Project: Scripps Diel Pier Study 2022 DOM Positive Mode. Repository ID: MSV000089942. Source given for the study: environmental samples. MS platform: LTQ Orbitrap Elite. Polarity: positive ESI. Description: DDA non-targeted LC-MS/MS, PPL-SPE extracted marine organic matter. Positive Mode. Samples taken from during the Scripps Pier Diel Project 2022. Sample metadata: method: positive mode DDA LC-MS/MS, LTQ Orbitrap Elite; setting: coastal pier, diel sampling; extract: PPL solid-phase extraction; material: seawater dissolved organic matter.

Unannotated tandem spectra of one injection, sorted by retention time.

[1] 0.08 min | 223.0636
strong (>30%): 223.0620
medium (5-30%): 78.0113 149.0958 163.0749 207.0329
weak (<5%): 96.9010 138.8374 144.1801 149.0599 177.0910 190.9632 195.0643 205.0857 215.2127

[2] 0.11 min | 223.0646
strong (>30%): 223.0621
medium (5-30%): 163.0753 195.1172 207.0329
weak (<5%): 86.0787 96.8703 145.0514 163.0388 167.1159 177.0917 182.8562 195.0658 197.1657

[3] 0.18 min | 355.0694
strong (>30%): 91.0567 285.0083 286.9883 303.0197 355.0682
medium (5-30%): 69.0497 104.9699 109.0669 268.9779 277.1757
weak (<5%): 54.0569 56.9420 87.1115 105.8939 200.0892 212.2439

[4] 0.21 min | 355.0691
strong (>30%): 91.0567 268.9773 285.0081 286.9877 303.0187 355.0684
medium (5-30%): 93.0358 114.0727 118.0171 121.8430 129.1250 169.0487 304.9997
weak (<5%): 67.9868 82.0871 85.9400 122.9851 349.3710

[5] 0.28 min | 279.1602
strong (>30%): 62.0641 63.0489 78.9783 112.8588 121.8342 149.0237 161.0283 161.0403 167.0334 168.8308 205.0862 209.9122 217.1205 219.1012 233.0803 235.1167 242.0555 279.1600

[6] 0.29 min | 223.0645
strong (>30%): 223.0618
medium (5-30%): 149.0597 163.0745 177.0548 177.0909 207.0333
weak (<5%): 56.9426 77.0766 81.0404 145.1600 152.8598 153.0553 161.8774 163.0390 195.0643 205.0854

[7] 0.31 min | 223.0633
strong (>30%): 223.0617
medium (5-30%): 177.0542 205.1221 207.0320
weak (<5%): 68.0106 89.9585 123.0787 137.1417 137.1525 143.0098 151.0744 163.1106 165.0550 177.0901 181.0489 186.2142 205.7806 219.8635

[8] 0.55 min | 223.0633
strong (>30%): 223.0621
medium (5-30%): 149.0963 177.0548 177.0907 205.0491 205.1216 207.0316
weak (<5%): 61.9019 75.0498 87.8772 124.9633 163.0381 194.8032

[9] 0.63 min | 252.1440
strong (>30%): 63.0387 178.0845 192.1011 234.1126

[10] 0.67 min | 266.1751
strong (>30%): 266.1748
weak (<5%): 248.1266

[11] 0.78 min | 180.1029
strong (>30%): 180.1009
weak (<5%): 120.0809 134.0597 136.0756 148.0756 152.0327 152.0702 152.1076 162.0550 162.0912 162.1282

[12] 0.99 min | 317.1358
strong (>30%): 317.1330
medium (5-30%): 245.1124
weak (<5%): 224.0911 229.0810 242.1030 253.0819 253.1180 258.1199 269.1116 271.1022 273.0707 289.0796 289.1157 299.0644 299.0987 299.1235 299.1686 302.1103

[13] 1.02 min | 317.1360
strong (>30%): 317.1330
medium (5-30%): 245.1123
weak (<5%): 229.0811 253.0814 258.1197 269.1124 273.0681 273.1220 285.1440 289.0811 289.1158 289.1851 299.0637 299.0978 299.1235 299.1683 302.1097

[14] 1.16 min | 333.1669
strong (>30%): 261.1073
medium (5-30%): 301.1390
weak (<5%): 73.0644 315.0977 315.1339

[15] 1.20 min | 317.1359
strong (>30%): 245.1122 317.1403
medium (5-30%): 258.1189 302.1093
weak (<5%): 229.0806 289.1183 299.1359

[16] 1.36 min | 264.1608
strong (>30%): 144.0651 264.1587
medium (5-30%): 190.0707
weak (<5%): 246.1121

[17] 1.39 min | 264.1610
strong (>30%): 144.0650 264.1585
medium (5-30%): 190.0705
weak (<5%): 103.0385 134.0805 246.1119

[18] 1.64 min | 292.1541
strong (>30%): 292.1558
weak (<5%): 99.0437 202.0861 218.0813 228.1024 230.1171 232.0612 246.0740 246.1137 247.1078 248.1287 264.0868 264.1252 270.1040 274.0725 274.1044 274.1461 275.1024

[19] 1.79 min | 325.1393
strong (>30%): 325.1416
medium (5-30%): 307.0940 307.1299
weak (<5%): 168.0658 261.1241 262.1068 263.1047 263.1381 265.1178 279.1039 279.1318 281.1857 289.1190 290.1019 297.1118 307.1664 308.1140 310.1532

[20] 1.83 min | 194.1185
strong (>30%): 194.1169
weak (<5%): 135.0434 148.0749 148.1112 166.0495 166.0857 176.0337 176.0699 176.1066

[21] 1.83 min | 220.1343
strong (>30%): 220.1324
weak (<5%): 90.0544 174.0902 192.0641 192.1001 202.0840 202.1211

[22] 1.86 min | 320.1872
strong (>30%): 320.1860
weak (<5%): 258.1471 274.0694 274.1088 275.1024 276.1620 292.1205 302.0704 302.1065 302.1433 303.0982

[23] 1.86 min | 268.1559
strong (>30%): 268.1531
medium (5-30%): 250.1060
weak (<5%): 194.0803 208.0959 222.0736 222.1102 224.1167 232.0587 232.0964 250.0704 250.1389 250.1786

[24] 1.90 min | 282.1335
strong (>30%): 282.1349
medium (5-30%): 224.0912 236.1277 264.0850 264.1220
weak (<5%): 149.0958 151.0749 178.0862 191.1064 194.1174 218.0805 218.1168 222.1115 236.0928 240.1216 246.0742 254.1017 264.1619

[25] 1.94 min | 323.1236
strong (>30%): 323.1252
medium (5-30%): 305.1145
weak (<5%): 233.1283 234.1118 259.1093 260.0935 261.1235 262.1074 263.1031 277.1191 278.1006 279.1333 287.1029 295.1306 305.0797 305.1506 306.0979

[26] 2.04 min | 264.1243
strong (>30%): 264.1218
medium (5-30%): 246.1114
weak (<5%): 85.0280 190.0846 204.0644 204.1011 205.0517 218.0791 218.1161 220.0944 220.1316 222.1112 228.1017 236.0892 236.1253 245.1279 246.0765 247.1084

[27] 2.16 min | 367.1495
strong (>30%): 367.1529
medium (5-30%): 307.1306 321.1097 321.1462 331.1303 349.1046 349.1420
weak (<5%): 293.1148 303.0976 303.1342 304.1203 305.1151 307.0945 322.1337 331.0939 335.1230 349.1780 350.1201

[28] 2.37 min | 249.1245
strong (>30%): 249.1228
medium (5-30%): 231.1124
weak (<5%): 203.0664 203.0846 203.1195 205.1336 221.0958 221.1288 231.0763 231.1442 232.0953

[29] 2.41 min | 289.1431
strong (>30%): 271.0710

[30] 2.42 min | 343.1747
strong (>30%): 208.0285 283.1353 299.1611 325.0824 325.1425
medium (5-30%): 128.1322 133.0645 150.1414 182.0490 200.0343 200.7731 212.0749 221.1173 258.2754 267.1437 269.1188 315.1335 325.1132

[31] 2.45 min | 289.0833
strong (>30%): 271.0707 289.0824
weak (<5%): 245.1644

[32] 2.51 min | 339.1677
strong (>30%): 339.1631
medium (5-30%): 226.0817 277.1653 321.1538
weak (<5%): 154.0975 205.0974 236.0658 249.1710 267.1809 293.1586 295.1758 303.1349 307.1304 311.1667 321.1110

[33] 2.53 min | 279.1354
strong (>30%): 279.1336
medium (5-30%): 261.1229
weak (<5%): 163.0863 217.1323 219.1138 233.1288 234.1119 235.1437 243.1124 247.1074 251.1059 261.0882 261.1567 262.1071 265.0810

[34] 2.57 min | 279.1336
strong (>30%): 279.1349
medium (5-30%): 261.1229
weak (<5%): 163.0862 217.1320 233.1290 235.1431 243.1122 247.1074 261.0878 261.1579 262.1056

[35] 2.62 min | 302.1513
strong (>30%): 302.1508
medium (5-30%): 302.1747 302.2132
weak (<5%): 301.1184 301.1550 301.1924 302.1019

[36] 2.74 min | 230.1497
strong (>30%): 230.1508
weak (<5%): 202.0868

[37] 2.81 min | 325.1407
strong (>30%): 325.1423
medium (5-30%): 307.0937 307.1304
weak (<5%): 60.8981 82.0329 157.0359 232.1358 254.9226 263.1403 307.1625 308.1120

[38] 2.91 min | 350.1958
strong (>30%): 350.1955
weak (<5%): 332.1868

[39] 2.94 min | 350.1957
strong (>30%): 350.1956
weak (<5%): 332.1874

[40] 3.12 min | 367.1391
strong (>30%): 195.0643 349.1402
medium (5-30%): 153.0156 205.0994 289.1195 293.1106 303.1295 305.1530 307.1270 321.1127 321.1461 331.0921 331.1277 335.1252 349.1008 349.1775 350.1251 350.1632

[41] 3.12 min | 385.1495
strong (>30%): 65.0722 67.9725 150.1504 202.1033 232.1084 244.1428 300.2699 329.0999 356.3544 383.0235

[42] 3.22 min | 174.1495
strong (>30%): 114.1273 174.1485

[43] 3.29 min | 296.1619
strong (>30%): 296.1601
weak (<5%): 162.1025 234.1120 250.1085 260.0917 264.1232 268.1161 278.1013 278.1327 278.1745

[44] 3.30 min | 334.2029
strong (>30%): 334.2004
weak (<5%): 316.1902

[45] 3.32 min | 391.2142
strong (>30%): 311.1842 373.1376 373.1704
medium (5-30%): 97.0096 119.8413 150.8105 168.9675 205.0962 261.9293 286.2977 341.1102 345.1467 345.8179 347.1969 359.1593 363.0907 365.6972 373.0947

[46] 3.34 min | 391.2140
strong (>30%): 345.1471 347.1605 359.1243 373.1388 373.1781
medium (5-30%): 52.9204 106.1193 128.0741 170.9859 179.0090 182.8572 242.2332 260.1856 333.1174 350.9891

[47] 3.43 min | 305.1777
strong (>30%): 273.1217 287.1024 287.1379
medium (5-30%): 191.0783 243.1568 245.0907 259.1081 273.0860 276.0776 294.0431

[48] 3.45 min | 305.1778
strong (>30%): 99.0805 243.1585 245.0929 273.0880 273.1225 277.1214 287.1042 287.1412
medium (5-30%): 125.8886 198.2424 259.1081 259.1469 277.0929

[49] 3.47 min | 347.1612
strong (>30%): 315.1327 347.1612
weak (<5%): 145.0646 329.1113 329.1489

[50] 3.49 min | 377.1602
strong (>30%): 155.0696 179.0693 345.1447 359.1608
medium (5-30%): 200.1113 273.1944 317.1488 349.1429 359.1246

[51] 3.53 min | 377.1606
strong (>30%): 345.1470 353.6614 359.1220 359.1615
medium (5-30%): 53.9729 63.9595 104.9698 159.1160 182.9393 191.9343 216.0875 217.0253 307.0486 345.1096 359.2021

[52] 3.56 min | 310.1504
strong (>30%): 310.1500
weak (<5%): 246.1127 250.1068 250.1298 264.1233 274.1071 278.1017 282.0775 292.0808 292.1179 292.1559 292.1887

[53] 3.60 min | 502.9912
strong (>30%): 53.0792 55.9150 80.0841 92.8922 160.0259 172.0968 239.7339 267.1006 345.1306 396.7086 414.3733 456.1704 484.2046 485.1600
medium (5-30%): 124.0746 150.9515 247.1084 318.3572

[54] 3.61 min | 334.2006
strong (>30%): 334.2006
weak (<5%): 316.1895

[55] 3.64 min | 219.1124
strong (>30%): 159.0803 159.0914 160.0760 166.1980 173.0965 177.0912 177.1024 187.0734 191.0706 191.0855 191.1059 195.0238 201.1030 204.0931 209.0387

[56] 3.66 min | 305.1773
strong (>30%): 205.0979 273.1235 277.1198 287.1055 287.1406
medium (5-30%): 221.0939 245.0936 245.1284 263.1024 277.1558 287.1769

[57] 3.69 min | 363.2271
strong (>30%): 363.2287
medium (5-30%): 319.2003
weak (<5%): 95.0852 105.0692 109.1008 118.0492 119.0849 187.1475 201.1638 211.1475 217.1583 229.1577 245.1521 246.1850 345.1440 345.1842

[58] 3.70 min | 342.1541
strong (>30%): 250.1298 256.1913 324.1647
medium (5-30%): 50.9592 57.8941 80.0134 142.1884 153.9077 174.8038 203.8491 208.1183 236.9400 274.2024 284.1921 298.1188 298.7969 310.1538 337.0987

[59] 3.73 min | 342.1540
strong (>30%): 163.0749 250.1297 324.1648
medium (5-30%): 55.8927 84.1013 108.9372 113.1276 208.1194 329.2864

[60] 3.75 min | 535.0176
strong (>30%): 104.1060 159.9243 355.1535 375.1630 491.2351 516.2130 517.2183
medium (5-30%): 68.8981 139.1104

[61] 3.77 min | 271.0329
strong (>30%): 156.0109
medium (5-30%): 108.0439
weak (<5%): 271.0348

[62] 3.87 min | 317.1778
strong (>30%): 51.0609 74.9314 105.0693 121.0637 135.1435 163.0744 168.1777 173.1307 177.1097 178.1069 229.0866 259.8821 273.1995 285.1243 289.1562 289.1860 299.1024 299.1370

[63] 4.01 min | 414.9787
strong (>30%): 61.9836 61.9908 68.0019 68.9151 103.9086 141.0295 155.8618 245.9237 279.1078 294.9661 337.9502 397.1766

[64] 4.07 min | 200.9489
strong (>30%): 177.0693 200.9474
medium (5-30%): 176.0615 195.0801
weak (<5%): 172.9526 189.0699 191.0852

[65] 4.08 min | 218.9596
strong (>30%): 189.0710 190.0863 195.0228 203.0852 204.0928 209.0374 213.0338

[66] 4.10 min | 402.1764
strong (>30%): 236.1482 384.1516 384.2189
medium (5-30%): 53.0596 57.0663 57.9642 60.0143 61.9443 62.8896 75.9948 153.0913 177.8068 211.0326 247.9158 356.1498

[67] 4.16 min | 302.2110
strong (>30%): 302.2096
weak (<5%): 290.0144

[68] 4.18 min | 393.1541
strong (>30%): 305.1112 333.1474 346.7737 347.1653 361.1386 361.1783 375.1556 375.1955 383.9998
medium (5-30%): 55.9257 68.0585 69.0144 87.9155 159.0633 193.9692 195.0031 280.3109 365.1766

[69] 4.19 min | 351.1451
strong (>30%): 259.1083 291.1373 305.1090 307.0255 309.1117 319.1316 319.1665 333.1470 333.1845
medium (5-30%): 204.8033 229.7892 268.8584 273.1241 277.1194 291.1708 305.1565 319.0966

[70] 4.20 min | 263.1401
strong (>30%): 263.1389
weak (<5%): 152.0707 231.1486 245.1277

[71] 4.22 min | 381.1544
strong (>30%): 301.0695
medium (5-30%): 300.0610 335.1419 349.1402 349.1750
weak (<5%): 169.0595 321.2181 353.1478 363.1341 363.1890 363.2274

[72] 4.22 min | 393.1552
strong (>30%): 393.1587
medium (5-30%): 361.1406 361.1760 375.1541 375.1929
weak (<5%): 78.0412 86.0474 124.1171 202.1157 242.1908 323.8572 325.7772 333.1441 334.2542 349.1729 365.1484 369.0768 384.0010

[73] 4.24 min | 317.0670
strong (>30%): 317.0642
medium (5-30%): 302.0411

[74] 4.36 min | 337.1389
strong (>30%): 245.0910 287.1015 305.1118 337.1413
medium (5-30%): 241.0956 244.0965 259.1064 270.0753 277.1172
weak (<5%): 217.0964 242.0798
